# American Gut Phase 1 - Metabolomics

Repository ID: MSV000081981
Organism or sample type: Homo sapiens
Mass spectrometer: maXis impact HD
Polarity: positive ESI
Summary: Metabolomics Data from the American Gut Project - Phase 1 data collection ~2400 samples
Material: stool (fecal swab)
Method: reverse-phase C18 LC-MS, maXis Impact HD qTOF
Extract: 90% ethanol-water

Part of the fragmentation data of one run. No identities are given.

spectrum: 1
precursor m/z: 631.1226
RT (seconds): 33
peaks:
138.0931 [50]
152.0314 [43]
153.0393 [59]
175.0216 [999]
176.0365 [42]
182.0831 [42]
193.0329 [135]
204.0521 [57]
259.1107 [42]
321.9214 [46]
327.0549 [460]
328.0028 [45]
328.0494 [50]
334.9632 [42]
349.8813 [50]
355.1541 [54]
364.0416 [43]
373.0910 [40]
415.9948 [50]
444.9727 [43]
452.1018 [46]
616.0899 [42]
//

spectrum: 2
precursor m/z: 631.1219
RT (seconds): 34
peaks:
175.0231 [999]
176.0281 [101]
182.0818 [40]
193.0353 [64]
263.7406 [45]
272.1273 [40]
327.0546 [495]
328.0581 [96]
403.1709 [51]
577.0600 [42]
//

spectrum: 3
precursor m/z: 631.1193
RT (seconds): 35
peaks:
175.0240 [999]
176.0248 [239]
193.0358 [226]
215.0121 [72]
238.0421 [65]
299.0111 [59]
327.0566 [941]
345.9648 [61]
352.8229 [63]
372.0661 [89]
396.4815 [59]
425.0894 [52]
430.5054 [56]
433.0209 [54]
434.9885 [56]
435.0381 [63]
463.0626 [65]
473.9384 [61]
483.0614 [52]
489.1689 [52]
490.1194 [56]
622.9321 [63]
//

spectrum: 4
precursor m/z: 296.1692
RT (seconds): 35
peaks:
86.0969 [329]
132.1015 [999]
133.1063 [96]
230.1375 [103]
276.1430 [330]
277.1487 [54]
//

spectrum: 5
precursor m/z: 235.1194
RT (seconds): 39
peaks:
100.9909 [28]
110.0700 [85]
119.0028 [48]
122.0283 [24]
135.9387 [25]
137.0720 [31]
146.0594 [54]
149.0700 [23]
161.0202 [25]
163.0252 [66]
167.0658 [23]
173.1090 [41]
187.0016 [35]
188.1299 [24]
189.0354 [30]
192.9829 [23]
193.9293 [31]
200.0813 [49]
207.0562 [120]
208.0707 [38]
213.0808 [29]
235.1178 [999]
//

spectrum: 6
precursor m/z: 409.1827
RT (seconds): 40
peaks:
86.0955 [70]
128.1111 [61]
164.1093 [85]
180.0994 [87]
198.1153 [144]
212.1309 [81]
216.1227 [297]
227.1394 [78]
230.1413 [79]
251.0109 [66]
274.0972 [66]
307.1382 [70]
325.1400 [999]
326.1426 [206]
355.1468 [168]
357.0578 [74]
373.1595 [861]
374.1604 [225]
391.1679 [324]
392.1752 [119]
407.1910 [83]
409.1797 [286]
//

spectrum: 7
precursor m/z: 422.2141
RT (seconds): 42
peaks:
145.0548 [120]
147.0737 [229]
164.1050 [203]
165.1088 [130]
187.0560 [281]
196.1223 [101]
212.1290 [140]
225.0810 [120]
230.1384 [458]
231.1429 [151]
260.1576 [239]
267.0577 [117]
338.1700 [409]
339.1707 [107]
339.2078 [112]
350.1727 [284]
368.1854 [411]
369.1864 [107]
386.1914 [890]
387.2014 [154]
404.2027 [330]
422.2114 [999]
//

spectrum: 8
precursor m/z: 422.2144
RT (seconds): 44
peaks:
130.0845 [138]
147.0757 [198]
164.1097 [262]
180.0648 [131]
194.1228 [122]
196.1325 [381]
201.0917 [124]
210.1175 [126]
212.1298 [238]
225.0888 [231]
230.1410 [246]
260.1607 [210]
338.1701 [610]
350.1666 [241]
368.1807 [405]
368.2199 [141]
369.1882 [272]
386.1905 [999]
386.2363 [238]
404.2076 [779]
405.2026 [150]
422.2183 [558]
//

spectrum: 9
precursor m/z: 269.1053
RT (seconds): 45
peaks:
116.0715 [49]
122.0748 [59]
137.0454 [999]
138.0496 [43]
148.0848 [76]
152.0558 [201]
166.0625 [65]
193.0987 [89]
198.9789 [44]
221.1047 [63]
252.1439 [63]
269.1067 [440]
//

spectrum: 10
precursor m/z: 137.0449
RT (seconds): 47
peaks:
93.0518 [68]
100.9947 [65]
104.0300 [76]
113.0376 [364]
114.0344 [65]
119.0348 [98]
122.0425 [55]
137.0464 [999]
//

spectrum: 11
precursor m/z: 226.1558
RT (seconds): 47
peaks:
89.0589 [77]
99.0813 [75]
114.9705 [63]
125.0701 [270]
148.0436 [72]
151.0259 [46]
153.0627 [48]
154.0679 [79]
158.0420 [79]
163.9398 [46]
168.0363 [173]
168.0644 [55]
175.9892 [41]
180.0822 [53]
180.1135 [70]
182.9140 [46]
186.0972 [111]
209.1297 [999]
210.1357 [116]
211.0063 [46]
226.1570 [879]
//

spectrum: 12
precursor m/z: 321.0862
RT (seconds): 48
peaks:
100.0190 [67]
109.0975 [65]
145.0176 [67]
146.0257 [139]
152.9883 [93]
163.0252 [101]
173.0785 [999]
181.0446 [135]
189.0418 [107]
190.0475 [59]
215.8581 [63]
222.0336 [148]
239.0064 [82]
266.9662 [63]
290.0782 [63]
295.0120 [72]
301.9995 [91]
303.0743 [251]
304.0856 [99]
319.0920 [84]
319.1521 [67]
321.0843 [289]
//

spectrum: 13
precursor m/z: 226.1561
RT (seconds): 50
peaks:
84.0806 [20]
97.0952 [20]
100.9933 [28]
103.0415 [29]
113.9641 [21]
123.0905 [23]
125.0706 [89]
130.9824 [21]
154.0750 [71]
167.0806 [21]
175.1195 [21]
181.9548 [21]
186.9609 [19]
197.1253 [20]
207.0556 [20]
208.1244 [34]
209.1261 [399]
210.1332 [84]
212.0943 [22]
217.1322 [26]
222.0111 [20]
226.1541 [999]
//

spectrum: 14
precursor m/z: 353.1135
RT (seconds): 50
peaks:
100.9919 [94]
163.0281 [114]
175.0841 [69]
177.0458 [165]
187.0569 [457]
189.0414 [206]
193.0933 [84]
203.0283 [122]
207.0490 [144]
208.0522 [126]
209.0622 [75]
215.9715 [73]
221.0324 [431]
222.0257 [88]
239.0430 [124]
242.0410 [69]
282.7691 [81]
297.1408 [77]
307.1150 [92]
335.1020 [682]
336.1017 [103]
353.1127 [999]
//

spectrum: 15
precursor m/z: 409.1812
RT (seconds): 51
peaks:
86.0955 [115]
164.1033 [103]
194.1210 [69]
202.0742 [67]
212.1281 [169]
230.1117 [72]
230.1405 [443]
231.1391 [83]
247.1248 [219]
248.1408 [64]
262.1559 [61]
325.1399 [595]
326.1457 [123]
337.1379 [57]
355.1538 [94]
370.2088 [62]
373.1640 [999]
374.1007 [71]
374.1653 [402]
391.1734 [547]
392.1681 [119]
409.1794 [779]
//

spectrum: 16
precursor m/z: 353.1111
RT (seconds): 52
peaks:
110.0731 [71]
130.0483 [57]
133.0152 [63]
145.0185 [78]
159.0281 [57]
163.0287 [86]
166.0674 [63]
177.0439 [223]
187.0583 [442]
189.0405 [255]
207.0516 [240]
216.1251 [57]
219.0042 [114]
220.9979 [63]
221.0325 [347]
239.0459 [112]
250.0202 [72]
267.1327 [128]
315.1576 [72]
317.0869 [71]
335.0963 [397]
353.1129 [999]
//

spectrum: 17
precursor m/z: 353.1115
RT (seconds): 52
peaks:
119.0102 [77]
133.0188 [85]
150.0605 [81]
152.0737 [73]
155.0406 [83]
159.0366 [81]
163.0292 [102]
177.0455 [139]
178.0991 [85]
187.0565 [228]
189.0449 [129]
203.0262 [83]
205.0181 [93]
207.0524 [147]
218.9973 [102]
221.0340 [317]
222.0348 [73]
239.0434 [137]
246.1255 [81]
333.1629 [93]
335.0999 [296]
353.1100 [999]
//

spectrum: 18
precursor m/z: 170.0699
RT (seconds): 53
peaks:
84.9625 [59]
89.0612 [31]
90.0635 [50]
100.9931 [37]
113.0360 [222]
123.0885 [45]
126.0437 [78]
133.0904 [55]
135.1189 [46]
145.0167 [73]
149.0536 [52]
151.0836 [31]
152.0983 [233]
156.1006 [36]
170.0694 [999]
//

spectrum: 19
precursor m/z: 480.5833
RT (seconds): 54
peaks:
118.0724 [101]
131.9564 [97]
170.0410 [148]
170.0697 [999]
215.1416 [70]
215.9329 [77]
245.0814 [80]
248.9193 [67]
290.9385 [107]
293.0906 [74]
295.1650 [107]
312.9782 [90]
329.1050 [80]
330.0645 [114]
356.1767 [131]
361.0468 [70]
364.0739 [77]
365.9650 [84]
428.1918 [80]
438.5334 [171]
461.1182 [74]
463.1658 [80]
//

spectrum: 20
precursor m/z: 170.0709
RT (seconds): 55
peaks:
88.9527 [21]
100.9908 [22]
109.9954 [48]
113.0387 [102]
137.0116 [33]
148.0578 [59]
150.9995 [18]
151.0914 [29]
152.0996 [56]
153.1005 [39]
155.9760 [29]
163.0323 [111]
170.0714 [999]
//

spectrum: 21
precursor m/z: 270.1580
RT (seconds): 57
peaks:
95.0867 [107]
97.1023 [81]
128.1303 [107]
134.0282 [71]
137.0458 [450]
137.1120 [87]
152.0602 [68]
155.0842 [81]
165.0623 [74]
166.0684 [84]
191.9906 [123]
193.0969 [999]
198.0827 [71]
211.1042 [249]
221.1082 [103]
235.1092 [116]
239.1215 [107]
243.0529 [78]
251.1057 [107]
252.1512 [178]
253.1522 [74]
270.1561 [588]
//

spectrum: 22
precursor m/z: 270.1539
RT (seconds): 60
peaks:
98.0598 [66]
108.0583 [53]
120.0780 [66]
123.0820 [45]
127.0382 [70]
129.1069 [51]
137.0437 [93]
152.0551 [142]
165.0582 [55]
166.0871 [115]
192.1078 [47]
193.0984 [592]
195.1011 [106]
205.0597 [49]
211.1064 [91]
212.1295 [78]
228.1271 [78]
234.1501 [53]
235.1364 [59]
235.8766 [45]
252.1470 [199]
270.1564 [999]
//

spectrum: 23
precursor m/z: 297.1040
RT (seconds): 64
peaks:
84.0831 [141]
85.0745 [71]
122.0716 [934]
123.0389 [78]
145.0881 [55]
150.0377 [68]
160.0886 [86]
162.0864 [58]
163.1088 [61]
185.9274 [40]
199.1281 [61]
211.0711 [71]
216.0885 [55]
221.0847 [48]
222.0438 [48]
223.1590 [78]
231.1372 [91]
234.0962 [61]
238.9962 [61]
244.0707 [66]
297.1020 [999]
//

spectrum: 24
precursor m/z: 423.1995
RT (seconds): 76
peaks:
130.0484 [86]
164.1068 [135]
168.1034 [92]
170.9996 [78]
196.1580 [127]
226.0741 [194]
230.1387 [154]
261.1420 [184]
323.0832 [111]
339.1517 [394]
340.1648 [130]
351.0979 [108]
351.1621 [92]
363.0871 [92]
381.9785 [138]
386.2357 [78]
387.1759 [999]
388.1812 [111]
405.1878 [181]
406.1911 [140]
407.1803 [81]
423.1969 [262]
//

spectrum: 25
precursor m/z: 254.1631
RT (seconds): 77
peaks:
167.1188 [34]
194.1264 [26]
195.1136 [406]
196.1173 [51]
254.1614 [999]
//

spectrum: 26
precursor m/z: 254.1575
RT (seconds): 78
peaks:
125.0708 [93]
167.1191 [107]
194.1306 [65]
195.1132 [999]
196.1149 [165]
//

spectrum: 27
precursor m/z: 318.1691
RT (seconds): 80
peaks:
86.0587 [87]
86.0957 [999]
87.0856 [69]
142.0195 [69]
142.0845 [111]
144.1056 [144]
152.0978 [81]
170.0431 [155]
177.0533 [87]
183.1131 [114]
198.9762 [117]
201.1236 [75]
204.1417 [96]
205.0782 [72]
229.1199 [90]
266.0712 [72]
270.0890 [69]
271.9073 [81]
273.1986 [75]
297.0654 [72]
300.1534 [69]
313.0865 [72]
//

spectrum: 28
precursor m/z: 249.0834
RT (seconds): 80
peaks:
83.0842 [178]
93.0471 [152]
110.0700 [872]
115.0423 [254]
123.0932 [220]
127.0972 [254]
133.0183 [262]
138.0662 [212]
166.0622 [372]
174.0707 [229]
178.1368 [559]
204.9850 [262]
206.1364 [372]
212.9249 [135]
228.9442 [220]
232.9342 [203]
234.1261 [237]
249.0860 [999]
//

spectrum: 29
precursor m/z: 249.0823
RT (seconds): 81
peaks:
110.0721 [999]
118.0893 [106]
152.0297 [106]
157.1218 [131]
178.1154 [182]
178.1312 [288]
187.9194 [101]
190.1348 [96]
223.1628 [434]
239.0432 [131]
249.0859 [611]
//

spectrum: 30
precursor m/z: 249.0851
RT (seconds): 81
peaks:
110.0733 [999]
114.9700 [157]
123.0575 [285]
166.0654 [535]
178.1359 [285]
189.9236 [185]
195.0531 [164]
197.0041 [221]
202.0125 [114]
207.0534 [200]
216.9428 [264]
221.9377 [150]
222.1518 [157]
223.1294 [150]
230.0996 [157]
249.0823 [771]
//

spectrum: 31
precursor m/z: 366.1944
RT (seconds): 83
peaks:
86.0986 [73]
158.0760 [53]
164.1079 [119]
165.1115 [64]
166.1232 [95]
194.1168 [101]
203.1369 [245]
212.1323 [95]
230.1378 [273]
231.1471 [87]
248.1545 [68]
281.1488 [434]
282.1595 [127]
285.0099 [57]
311.1748 [126]
312.1742 [62]
328.9956 [74]
329.1713 [999]
330.1716 [200]
347.1829 [613]
348.1833 [127]
366.1956 [121]
//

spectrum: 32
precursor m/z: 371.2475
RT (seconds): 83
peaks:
118.0851 [467]
119.9754 [58]
122.0675 [105]
140.9970 [84]
146.0613 [52]
147.1070 [79]
167.1183 [94]
195.1105 [312]
199.0712 [84]
209.0457 [84]
253.2936 [63]
254.1613 [999]
254.8740 [58]
255.1653 [191]
311.8409 [58]
321.0736 [71]
323.9472 [52]
324.2346 [73]
325.2031 [68]
327.2022 [55]
335.0308 [58]
369.1958 [52]
//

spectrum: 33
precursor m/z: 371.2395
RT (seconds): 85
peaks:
118.0844 [126]
129.0565 [42]
133.0838 [74]
135.1194 [79]
195.1114 [186]
196.1186 [43]
207.2126 [57]
221.2333 [42]
244.0031 [54]
249.0864 [51]
254.1624 [999]
255.1598 [42]
261.2468 [40]
323.2059 [53]
355.1555 [65]
371.2392 [76]
//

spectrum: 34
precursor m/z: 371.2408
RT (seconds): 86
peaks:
118.0853 [999]
119.0888 [181]
132.1009 [82]
142.9991 [106]
194.1325 [75]
195.1111 [332]
196.1145 [72]
211.9477 [144]
250.9391 [103]
254.1628 [523]
287.0817 [92]
294.0297 [110]
294.0776 [89]
307.1348 [75]
317.2051 [127]
324.9808 [89]
327.0140 [106]
332.8826 [79]
341.6606 [106]
345.1350 [113]
355.1452 [75]
371.2404 [280]
//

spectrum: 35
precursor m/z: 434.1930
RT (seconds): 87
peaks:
139.0736 [57]
159.0582 [111]
169.0979 [124]
183.1152 [55]
185.1243 [67]
195.1318 [58]
235.0558 [50]
236.0996 [77]
255.1110 [52]
264.1005 [50]
289.1656 [58]
375.1770 [60]
377.1809 [60]
380.0454 [60]
395.2015 [181]
396.1990 [108]
413.2236 [50]
415.2137 [79]
416.1770 [82]
431.2203 [103]
432.2151 [249]
434.1899 [999]
//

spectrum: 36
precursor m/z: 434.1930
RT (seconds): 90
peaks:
127.0856 [74]
151.0878 [108]
169.0953 [125]
188.0713 [115]
190.0967 [100]
198.9054 [72]
201.0693 [91]
221.8345 [74]
237.1057 [145]
254.1084 [94]
255.1187 [72]
264.0962 [89]
289.1686 [81]
374.1673 [155]
392.1785 [128]
395.1905 [174]
396.1891 [164]
414.2057 [104]
416.1714 [72]
431.2173 [113]
432.2252 [210]
434.1875 [999]
//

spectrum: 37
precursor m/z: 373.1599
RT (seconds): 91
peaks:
118.0880 [351]
119.0874 [117]
126.0525 [64]
147.0775 [62]
164.0648 [53]
165.1686 [57]
167.1127 [113]
195.1152 [464]
229.1220 [57]
230.1238 [60]
231.0633 [76]
249.0640 [55]
252.0437 [53]
254.1622 [999]
255.1605 [158]
256.1693 [55]
268.9095 [76]
273.0093 [67]
289.0164 [62]
312.1911 [64]
348.1654 [55]
371.2490 [234]
//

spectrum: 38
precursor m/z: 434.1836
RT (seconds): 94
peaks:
136.0377 [41]
147.0324 [44]
156.1268 [41]
169.0993 [60]
188.0858 [56]
190.0679 [44]
190.1040 [52]
200.1372 [46]
219.0919 [57]
251.0918 [48]
254.1141 [81]
258.1941 [48]
347.1699 [42]
377.1853 [42]
378.1890 [50]
392.1737 [49]
396.1956 [93]
414.2018 [65]
416.1755 [57]
431.2184 [82]
432.2139 [162]
434.1881 [999]
//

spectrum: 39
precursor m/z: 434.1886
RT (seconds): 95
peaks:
127.0860 [40]
153.0875 [35]
169.0974 [70]
170.0505 [36]
198.1559 [54]
201.0676 [53]
219.1030 [31]
236.1024 [39]
239.9775 [32]
247.1554 [50]
254.1144 [37]
269.1574 [38]
289.0306 [34]
378.1921 [43]
395.1939 [49]
396.2004 [43]
397.1936 [41]
413.1895 [49]
414.1998 [49]
416.1761 [55]
432.2219 [83]
434.1891 [999]
//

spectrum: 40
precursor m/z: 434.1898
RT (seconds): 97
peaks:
151.0884 [36]
169.0957 [37]
183.1169 [32]
201.0693 [89]
221.0492 [44]
240.1613 [33]
347.1732 [48]
348.1717 [50]
350.1939 [45]
359.9207 [48]
381.9049 [38]
392.1692 [31]
395.1969 [79]
396.1950 [34]
413.2098 [39]
414.1455 [33]
414.2034 [47]
416.1807 [57]
431.2087 [80]
432.1692 [54]
432.2185 [127]
434.1876 [999]
//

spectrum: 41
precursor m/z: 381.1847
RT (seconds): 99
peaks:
127.0372 [77]
150.0930 [84]
201.1183 [107]
210.1116 [66]
216.1254 [65]
217.1506 [75]
219.1338 [289]
258.1332 [113]
276.1832 [66]
279.1393 [69]
295.1653 [129]
297.1461 [999]
309.1438 [160]
327.1559 [263]
343.1853 [219]
345.1663 [673]
346.1603 [211]
361.2053 [195]
363.1746 [605]
364.1850 [136]
379.2077 [87]
381.1838 [238]
//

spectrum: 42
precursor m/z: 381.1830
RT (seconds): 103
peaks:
150.0911 [82]
168.0712 [109]
173.1291 [89]
183.1118 [92]
204.0866 [167]
216.1140 [77]
219.1324 [328]
251.1478 [90]
295.1691 [139]
297.1454 [999]
298.1462 [206]
299.1542 [109]
327.1555 [151]
343.1827 [239]
344.1880 [134]
345.1654 [626]
346.1706 [171]
361.2007 [87]
363.1762 [768]
364.1839 [89]
379.1983 [82]
381.1880 [430]
//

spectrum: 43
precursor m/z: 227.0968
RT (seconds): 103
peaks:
84.0440 [457]
116.0688 [821]
117.0757 [243]
162.0140 [299]
162.0932 [261]
164.9323 [280]
181.0974 [560]
186.9526 [252]
187.9341 [177]
193.0257 [168]
209.0924 [999]
211.0965 [187]
218.9368 [261]
//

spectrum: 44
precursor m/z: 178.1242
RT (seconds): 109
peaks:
84.9573 [103]
118.0849 [48]
119.0495 [180]
120.0299 [63]
146.9610 [58]
149.0098 [48]
156.0711 [124]
158.9708 [132]
172.9533 [79]
178.1224 [999]
//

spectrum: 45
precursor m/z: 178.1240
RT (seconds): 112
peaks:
95.0864 [38]
104.0502 [51]
113.9658 [38]
119.0539 [153]
128.9457 [49]
132.0082 [59]
132.9597 [53]
146.9577 [42]
160.0624 [55]
167.0227 [78]
167.9805 [85]
178.1232 [999]
//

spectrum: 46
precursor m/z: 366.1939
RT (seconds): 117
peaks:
122.0606 [153]
132.1006 [113]
154.0844 [220]
159.1119 [42]
164.1082 [79]
170.0808 [84]
171.0838 [68]
188.0912 [416]
189.0932 [50]
195.1132 [58]
203.1403 [327]
210.1083 [42]
235.1444 [59]
281.1480 [805]
282.1544 [182]
311.1612 [122]
312.1748 [42]
329.1707 [999]
330.1742 [87]
347.1800 [499]
348.1842 [190]
366.1918 [83]
//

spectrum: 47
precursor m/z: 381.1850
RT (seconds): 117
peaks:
126.0562 [64]
127.0398 [113]
133.0628 [45]
173.1281 [117]
183.1094 [75]
201.1225 [106]
204.0834 [68]
205.0236 [80]
210.1111 [104]
219.1346 [71]
263.1414 [57]
281.1664 [66]
297.1443 [999]
298.1520 [63]
327.1578 [179]
328.1546 [101]
345.1681 [406]
361.1942 [57]
363.1262 [193]
363.1734 [285]
364.1718 [119]
381.1840 [193]
//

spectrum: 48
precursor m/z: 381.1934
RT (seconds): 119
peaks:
97.0291 [56]
133.0544 [50]
138.0558 [79]
173.1283 [92]
201.1239 [85]
204.0828 [50]
219.1337 [153]
251.1471 [65]
258.1326 [75]
263.1388 [52]
282.1603 [54]
297.1441 [999]
298.1455 [144]
309.1391 [60]
327.1553 [299]
345.1656 [667]
346.1779 [69]
355.1261 [42]
361.1630 [58]
363.1152 [67]
363.1737 [423]
364.1811 [86]
//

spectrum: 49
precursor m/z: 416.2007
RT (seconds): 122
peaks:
110.0596 [89]
126.0926 [112]
130.0542 [115]
137.0847 [89]
144.1007 [135]
171.9709 [121]
172.1003 [95]
188.0460 [80]
202.9005 [95]
213.1277 [98]
223.1411 [480]
235.0771 [201]
245.1138 [187]
254.1589 [80]
293.1377 [86]
307.0633 [95]
371.2361 [172]
397.0941 [118]
398.1941 [999]
399.1977 [123]
414.1241 [112]
414.1524 [92]
//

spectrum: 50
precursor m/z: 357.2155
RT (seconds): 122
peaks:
84.0850 [146]
97.0293 [68]
128.1056 [58]
136.0753 [107]
141.1018 [173]
147.1177 [99]
187.9747 [73]
204.0846 [65]
211.0919 [123]
211.1124 [183]
224.1796 [97]
226.9810 [76]
239.0870 [60]
250.0944 [65]
313.2260 [65]
315.1019 [68]
328.1898 [73]
329.1363 [71]
339.2867 [68]
355.1577 [133]
355.2827 [73]
357.2146 [999]
//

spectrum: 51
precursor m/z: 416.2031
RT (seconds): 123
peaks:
82.0673 [61]
131.0884 [69]
137.0618 [69]
138.0907 [74]
152.1164 [71]
154.0884 [330]
172.0986 [81]
213.1338 [71]
223.1534 [84]
224.0510 [61]
224.1500 [61]
228.0798 [71]
236.1037 [61]
236.2096 [64]
274.2676 [76]
379.0917 [71]
397.1611 [86]
398.1895 [999]
399.1992 [201]
402.4100 [64]
414.2177 [71]
416.2052 [76]
//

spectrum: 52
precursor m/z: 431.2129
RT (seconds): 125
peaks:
122.0732 [49]
152.0839 [331]
176.0874 [61]
180.0807 [42]
182.0898 [31]
188.0836 [56]
206.0925 [91]
216.0784 [43]
223.0953 [49]
236.1034 [107]
242.1934 [40]
253.1111 [46]
254.1127 [116]
279.1514 [46]
282.1055 [34]
311.1732 [172]
318.1266 [49]
335.1747 [57]
395.1965 [77]
413.2018 [49]
415.2175 [32]
431.2111 [999]
//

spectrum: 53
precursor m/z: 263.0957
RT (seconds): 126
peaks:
112.9895 [45]
122.0710 [50]
123.0631 [56]
129.1034 [58]
143.9248 [45]
144.0486 [47]
147.0605 [54]
171.0790 [50]
173.0539 [60]
175.0324 [50]
178.0310 [43]
185.0730 [50]
191.0464 [52]
199.0968 [230]
201.1102 [58]
218.9624 [77]
232.0347 [60]
232.0740 [196]
234.0780 [56]
241.0950 [52]
245.0833 [65]
263.0936 [999]
//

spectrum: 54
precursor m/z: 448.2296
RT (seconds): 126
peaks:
116.0729 [212]
122.0632 [180]
136.0780 [180]
187.1055 [139]
198.1137 [335]
216.1223 [999]
222.1368 [150]
249.1257 [144]
251.1405 [207]
261.1302 [201]
270.1526 [231]
287.1647 [174]
315.1555 [229]
361.1631 [133]
364.1941 [887]
365.1924 [234]
366.1920 [144]
376.1890 [147]
394.1953 [384]
412.2031 [460]
430.2192 [441]
448.2265 [629]
//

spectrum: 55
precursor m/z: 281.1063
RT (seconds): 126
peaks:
100.9240 [58]
107.8439 [61]
110.0736 [54]
116.0669 [113]
122.0700 [96]
123.0798 [215]
124.0881 [140]
125.0900 [54]
136.0753 [152]
145.9707 [63]
147.0982 [63]
157.8988 [56]
162.0371 [61]
166.0679 [52]
173.0495 [69]
179.9883 [54]
189.1232 [58]
221.1390 [65]
251.0622 [63]
268.9044 [67]
279.1003 [102]
281.1090 [999]
//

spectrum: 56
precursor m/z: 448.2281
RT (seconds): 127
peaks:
116.0730 [266]
122.0765 [141]
150.0921 [347]
170.0804 [239]
180.1016 [188]
183.1136 [147]
198.1128 [230]
216.1221 [700]
221.1292 [374]
222.1336 [135]
249.1226 [197]
261.1263 [155]
269.1456 [191]
287.1628 [138]
315.1540 [239]
364.1880 [999]
364.2271 [150]
376.1866 [153]
394.1900 [180]
412.2136 [395]
430.2299 [141]
431.2211 [215]
//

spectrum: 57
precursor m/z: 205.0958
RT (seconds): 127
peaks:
118.0651 [102]
132.0799 [57]
143.0732 [108]
144.0803 [46]
146.0600 [376]
159.0942 [76]
170.0593 [52]
188.0716 [999]
189.0753 [88]
//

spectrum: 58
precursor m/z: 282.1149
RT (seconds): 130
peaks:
110.0710 [478]
123.0793 [938]
124.0865 [999]
125.0904 [56]
221.1399 [118]
253.1125 [113]
254.1202 [73]
282.1147 [333]
//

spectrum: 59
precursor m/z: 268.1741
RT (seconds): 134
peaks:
98.0622 [37]
98.0959 [91]
116.1067 [213]
133.0655 [156]
141.1010 [40]
145.0645 [553]
146.0681 [66]
162.0911 [84]
164.0708 [111]
166.1236 [67]
173.0610 [49]
178.0861 [188]
180.1018 [92]
183.1488 [235]
190.0866 [643]
191.0886 [43]
208.0966 [156]
211.1438 [729]
225.1236 [235]
249.1563 [51]
253.1673 [122]
268.1736 [999]
//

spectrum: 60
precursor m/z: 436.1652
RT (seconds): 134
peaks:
115.0202 [77]
121.0773 [48]
122.0721 [466]
123.0777 [241]
124.0803 [69]
125.0955 [45]
138.0848 [50]
216.0947 [64]
219.1225 [52]
221.1455 [48]
224.1031 [46]
236.0574 [44]
259.1529 [46]
273.0554 [50]
325.1451 [44]
328.1692 [66]
353.1337 [65]
389.1539 [60]
401.1432 [62]
408.1802 [46]
434.1557 [105]
436.1622 [999]
//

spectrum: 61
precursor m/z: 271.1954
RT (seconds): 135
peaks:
166.1229 [42]
183.1503 [321]
211.1444 [999]
212.1470 [124]
253.1676 [58]
271.1943 [272]
//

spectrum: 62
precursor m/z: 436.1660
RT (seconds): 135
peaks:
81.0439 [25]
115.0221 [95]
122.0704 [360]
123.0783 [170]
124.0866 [58]
139.0958 [29]
154.0549 [28]
167.0849 [36]
174.1012 [37]
270.0843 [27]
281.1015 [46]
283.1288 [26]
342.1458 [27]
344.0823 [25]
389.1456 [28]
399.1660 [30]
401.1348 [24]
406.1438 [28]
418.1422 [37]
434.1562 [26]
434.2065 [25]
436.1643 [999]
//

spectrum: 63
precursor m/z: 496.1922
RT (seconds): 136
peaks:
130.0668 [500]
144.0750 [140]
156.0796 [158]
168.0836 [177]
183.0921 [189]
210.0908 [213]
212.1287 [249]
230.1376 [331]
240.1008 [301]
248.1530 [140]
258.1161 [265]
276.1229 [489]
291.1797 [174]
303.1326 [195]
317.1120 [243]
410.2286 [431]
412.1542 [315]
442.1638 [189]
460.1702 [774]
478.1787 [913]
494.2639 [187]
496.1882 [999]
//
